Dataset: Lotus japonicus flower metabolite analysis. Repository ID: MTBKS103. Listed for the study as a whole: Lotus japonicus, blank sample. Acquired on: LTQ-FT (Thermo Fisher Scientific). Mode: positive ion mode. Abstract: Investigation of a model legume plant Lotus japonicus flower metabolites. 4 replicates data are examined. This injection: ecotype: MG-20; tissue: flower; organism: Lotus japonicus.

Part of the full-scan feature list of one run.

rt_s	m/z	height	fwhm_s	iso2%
1580	666.286	3.7e4	9	-
1582	905.177	9.3e4	8	-
1582	900.221	7.6e4	8	-
1582	718.387	4.6e4	12	-
1582	285.210	2.0e4	4	-
1582	914.208	1.7e4	5	-
1582	239.149	1.6e4	6	-
1582	479.110	1.4e4	8	-
1582	262.130	9.2e4	3	-
1583	883.195	5.9e4	7	-
1583	294.260	1.5e4	5	-
1583	207.159	1.4e4	5	-
1583	249.206	6.7e4	25	-
1583	494.166	5.4e4	9	-
1583	901.225	3.5e4	6	-
1583	287.055	2.2e4	5	-
1584	919.193	1.1e5	7	-
1584	914.237	9.9e4	7	-
1584	471.090	7.8e4	9	-
1585	305.158	5.5e4	2	-
1585	494.333	5.4e4	9	-
1586	306.191	3.0e4	6	-
1587	295.267	4.0e4	6	-
1587	647.272	2.9e4	5	-
1587	360.192	2.0e4	5	-
1588	644.313	1.2e5	7	-
1588	266.233	8.2e4	26	-
1588	627.287	6.4e4	7	-
1588	701.361	4.2e4	6	-
1588	271.188	2.1e4	5	-
1589	261.130	1.1e5	3	-
1589	570.313	6.8e4	7	-
1589	649.268	2.3e4	6	-
1590	553.286	3.9e4	5	-
1590	484.240	3.9e4	7	-
1590	344.228	3.6e4	13	-
1590	945.343	3.3e4	10	-
1590	285.210	1.7e4	6	-
1591	207.161	1.3e5	3	-
1591	416.192	4.4e4	7	-
1591	998.390	1.8e4	5	-
1592	676.188	1.4e5	9	-
1592	625.177	7.4e4	7	-
1592	393.116	7.1e4	7	-
1592	260.113	5.6e4	14	-
1592	642.204	5.6e4	7	-
1592	536.234	5.2e4	7	-
1592	519.208	3.9e4	5	-
1592	267.236	2.1e4	5	-
1592	356.192	1.5e4	13	-
1593	858.210	1.0e5	5	-
1593	300.202	5.2e4	5	-
1593	298.092	4.6e4	8	-
1593	277.140	1.9e4	22	-
1593	239.147	8.6e4	3	-
1593	879.131	2.9e4	8	-
1594	249.206	6.9e4	11	-
1594	583.107	2.7e4	7	-
1595	577.120	6.1e4	8	-
1595	607.265	5.6e4	8	-
1596	1267.600	9.8e4	5	24
1596	612.193	5.2e4	7	-
1596	598.344	1.9e4	5	-
1596	207.159	1.5e4	5	-
1597	1121.578	1.1e5	6	-
1598	303.050	1.3e5	14	-
1598	283.175	1.4e4	4	-
1600	301.138	7.0e4	3	-
1600	366.176	8.0e4	5	-
1602	367.179	4.2e4	6	-
1602	400.218	1.7e4	3	-
1602	305.157	2.6e4	11	-
1603	595.167	1.2e5	10	-
1603	271.188	3.7e4	26	-
1603	378.130	2.4e4	11	-
1603	262.128	5.6e4	3	-
1603	366.176	1.5e5	10	-
1603	1345.314	7.4e4	10	-
1603	252.217	5.4e4	15	-
1603	920.197	4.3e4	15	-
1603	942.269	3.0e4	6	-
1603	914.238	2.7e4	8	-
1603	261.131	2.3e4	9	-
1603	494.166	2.0e4	6	-
1603	1140.738	1.6e4	5	-
1604	416.286	1.6e4	4	-
1605	285.209	5.3e4	3	-
1605	1043.270	2.3e4	9	-
1605	814.279	2.0e4	10	-
1605	371.132	1.7e4	9	-
1606	295.268	7.4e4	15	-
1606	919.193	1.0e5	12	-
1606	899.217	2.6e4	5	-
1607	449.124	2.7e4	5	-
1608	328.233	1.4e5	15	-
1608	279.155	4.3e4	5	-
1608	266.233	8.9e4	5	-
1608	261.131	2.1e4	7	-
1608	294.261	1.9e4	5	-
1609	453.306	3.9e4	6	-
